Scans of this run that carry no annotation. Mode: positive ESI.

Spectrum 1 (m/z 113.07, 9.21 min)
HIGH [>40%] at m/z 113.071.
LOW [<10%] at m/z 102.895.

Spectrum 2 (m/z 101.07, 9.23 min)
HIGH [>40%] at m/z 101.035, 101.071, 101.108.
MID [10-40%] at m/z 101.079.

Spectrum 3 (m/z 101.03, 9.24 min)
HIGH [>40%] at m/z 101.035, 101.071.
MID [10-40%] at m/z 101.079, 101.108.

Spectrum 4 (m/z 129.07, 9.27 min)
HIGH [>40%] at m/z 112.095.
LOW [<10%] at m/z 111.092.

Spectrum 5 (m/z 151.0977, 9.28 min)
HIGH [>40%] at m/z 110.072, 111.079, 151.098.
MID [10-40%] at m/z 124.087, 134.071.
LOW [<10%] at m/z 105.070, 107.086, 109.065, 109.076.

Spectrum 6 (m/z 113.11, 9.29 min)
HIGH [>40%] at m/z 113.107.
LOW [<10%] at m/z 111.092.

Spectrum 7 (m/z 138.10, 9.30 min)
HIGH [>40%] at m/z 138.102.
MID [10-40%] at m/z 121.076.
LOW [<10%] at m/z 111.092, 120.056.

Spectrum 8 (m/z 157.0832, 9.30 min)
HIGH [>40%] at m/z 115.964, 157.084.
MID [10-40%] at m/z 133.975.
LOW [<10%] at m/z 111.075, 111.092.

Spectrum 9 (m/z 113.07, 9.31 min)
HIGH [>40%] at m/z 113.071, 113.090, 113.107.
MID [10-40%] at m/z 113.060, 113.084.

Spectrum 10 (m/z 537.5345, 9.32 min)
HIGH [>40%] at m/z 282.279.
MID [10-40%] at m/z 281.295, 299.305.

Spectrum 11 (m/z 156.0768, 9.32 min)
HIGH [>40%] at m/z 110.071.
MID [10-40%] at m/z 114.066, 139.074.
LOW [<10%] at m/z 112.087, 115.050, 138.066, 139.122, 156.078.

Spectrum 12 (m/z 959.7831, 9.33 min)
HIGH [>40%] at m/z 659.521, 959.788.
MID [10-40%] at m/z 661.536.
LOW [<10%] at m/z 174.093, 321.240, 323.256, 339.289, 453.232, 504.692.

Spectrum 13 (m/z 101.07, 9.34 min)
HIGH [>40%] at m/z 101.035, 101.071.
MID [10-40%] at m/z 101.079, 101.108.

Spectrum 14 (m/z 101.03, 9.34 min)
HIGH [>40%] at m/z 101.035, 101.071.
MID [10-40%] at m/z 101.079, 101.108.

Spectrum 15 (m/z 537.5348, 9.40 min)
HIGH [>40%] at m/z 282.279.
MID [10-40%] at m/z 281.295, 299.305.

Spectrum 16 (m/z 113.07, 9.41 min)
HIGH [>40%] at m/z 113.071.
LOW [<10%] at m/z 111.092.

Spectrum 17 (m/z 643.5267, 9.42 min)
HIGH [>40%] at m/z 643.524.
MID [10-40%] at m/z 339.289.
LOW [<10%] at m/z 109.007, 109.053, 196.067, 256.063, 337.276, 361.274.

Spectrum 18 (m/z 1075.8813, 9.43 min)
HIGH [>40%] at m/z 229.001, 601.484.
MID [10-40%] at m/z 171.014, 197.011, 213.006, 214.985, 232.995, 239.112, 247.012, 254.963, 254.998, 267.089, 281.104, 283.084, 325.077, 433.298, 769.673.
LOW [<10%] at m/z 147.120, 150.136, 198.991, 240.983, 268.978, 288.156, 297.099, 299.081, 307.214, 321.259, 327.093, 391.304, 409.173, 435.271, 454.869, 579.372, 743.781, 748.543, 863.469.

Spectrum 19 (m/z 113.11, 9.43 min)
HIGH [>40%] at m/z 113.071, 113.090, 113.107.
MID [10-40%] at m/z 113.060, 113.084.

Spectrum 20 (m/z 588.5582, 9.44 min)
HIGH [>40%] at m/z 283.263.
MID [10-40%] at m/z 255.232, 269.247, 588.552.
LOW [<10%] at m/z 297.278.

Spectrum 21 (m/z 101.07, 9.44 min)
HIGH [>40%] at m/z 101.035, 101.071.
MID [10-40%] at m/z 101.079, 101.108.

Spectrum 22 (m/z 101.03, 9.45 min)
HIGH [>40%] at m/z 101.035, 101.071.
MID [10-40%] at m/z 101.079, 101.108.

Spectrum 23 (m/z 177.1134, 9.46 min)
HIGH [>40%] at m/z 137.082.
LOW [<10%] at m/z 110.072, 120.056, 121.076, 136.087, 138.102, 161.082, 162.102.

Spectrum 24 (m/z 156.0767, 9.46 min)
HIGH [>40%] at m/z 110.071.
MID [10-40%] at m/z 114.066, 139.074, 156.079.
LOW [<10%] at m/z 111.092, 112.087, 114.034, 138.102, 139.123.

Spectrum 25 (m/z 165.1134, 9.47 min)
HIGH [>40%] at m/z 124.087, 165.114.
MID [10-40%] at m/z 107.061, 111.092, 122.071, 123.067, 125.095, 148.087.
LOW [<10%] at m/z 109.076, 109.101, 110.072, 111.080, 112.087, 119.086, 121.076, 123.092, 123.117, 124.051, 136.087, 137.060, 137.096, 138.103, 147.080, 147.118, 150.103.

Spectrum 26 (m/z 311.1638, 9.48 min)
HIGH [>40%] at m/z 135.044, 161.096.
MID [10-40%] at m/z 209.117, 237.112, 311.164.
LOW [<10%] at m/z 177.054.

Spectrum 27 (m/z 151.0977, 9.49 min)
HIGH [>40%] at m/z 110.072, 111.079, 151.098.
MID [10-40%] at m/z 124.087, 134.071.
LOW [<10%] at m/z 105.070, 107.086, 109.065, 109.076, 109.102.

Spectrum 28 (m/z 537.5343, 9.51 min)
HIGH [>40%] at m/z 282.279.
MID [10-40%] at m/z 281.295, 299.305.

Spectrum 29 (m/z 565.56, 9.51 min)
HIGH [>40%] at m/z 282.279, 310.310.
MID [10-40%] at m/z 281.294, 299.304, 309.326, 327.337.

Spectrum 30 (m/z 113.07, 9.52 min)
HIGH [>40%] at m/z 113.071, 113.090, 113.107.
MID [10-40%] at m/z 113.060, 113.084.

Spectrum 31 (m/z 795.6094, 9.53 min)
HIGH [>40%] at m/z 513.354, 795.612.
MID [10-40%] at m/z 109.101, 195.100, 515.371, 601.516, 623.498.
LOW [<10%] at m/z 173.117, 175.176, 189.232, 201.816, 265.251, 491.370, 493.387, 502.956.

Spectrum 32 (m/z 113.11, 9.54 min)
HIGH [>40%] at m/z 113.107.
LOW [<10%] at m/z 105.965.

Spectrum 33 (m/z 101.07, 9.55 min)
HIGH [>40%] at m/z 101.035, 101.071.
MID [10-40%] at m/z 101.079, 101.108.

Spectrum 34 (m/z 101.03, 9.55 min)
HIGH [>40%] at m/z 101.035, 101.071.
MID [10-40%] at m/z 101.108.

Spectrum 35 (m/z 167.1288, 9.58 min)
HIGH [>40%] at m/z 125.082, 150.102, 167.129.
MID [10-40%] at m/z 109.076, 124.087, 126.102.
LOW [<10%] at m/z 107.086, 110.071, 110.084, 111.092, 112.087, 121.101, 126.066, 138.103, 149.023.

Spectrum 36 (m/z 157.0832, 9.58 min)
HIGH [>40%] at m/z 115.964, 157.084.
MID [10-40%] at m/z 111.075, 133.974.
LOW [<10%] at m/z 121.101, 139.112.

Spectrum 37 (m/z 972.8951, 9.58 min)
HIGH [>40%] at m/z 229.001, 937.860.
MID [10-40%] at m/z 197.011, 213.007, 214.985, 232.997, 247.011, 435.275.
LOW [<10%] at m/z 148.072, 162.899, 198.991, 230.981, 234.783, 374.245, 447.344, 449.291, 451.273.

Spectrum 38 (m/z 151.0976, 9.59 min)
HIGH [>40%] at m/z 110.071, 111.079, 151.098.
MID [10-40%] at m/z 124.087.
LOW [<10%] at m/z 105.070, 107.061, 107.086, 109.065, 109.076, 109.102, 134.071.

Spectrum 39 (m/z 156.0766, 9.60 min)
HIGH [>40%] at m/z 110.072, 139.074.
MID [10-40%] at m/z 114.066, 156.079.
LOW [<10%] at m/z 112.088, 115.050, 138.066, 138.103.

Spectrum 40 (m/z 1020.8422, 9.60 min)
HIGH [>40%] at m/z 229.002, 601.486, 769.673.
MID [10-40%] at m/z 197.011, 213.007, 214.986, 232.996, 240.984, 247.012, 254.963, 254.997, 267.088, 281.105, 325.076, 339.092.
LOW [<10%] at m/z 214.208, 227.871, 235.960, 256.977, 268.977, 283.083, 297.098, 303.009, 435.277, 493.269, 493.753, 938.480, 938.719, 945.748.

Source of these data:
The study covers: Homo sapiens, Felis catus
Instrument: qExactive
Preparation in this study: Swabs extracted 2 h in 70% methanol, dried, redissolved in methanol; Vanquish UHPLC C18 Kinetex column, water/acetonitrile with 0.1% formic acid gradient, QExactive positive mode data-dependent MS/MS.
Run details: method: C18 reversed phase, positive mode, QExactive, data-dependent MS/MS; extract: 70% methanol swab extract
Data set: Fermentation Festival Samples GNPS
Tags: Fermentation
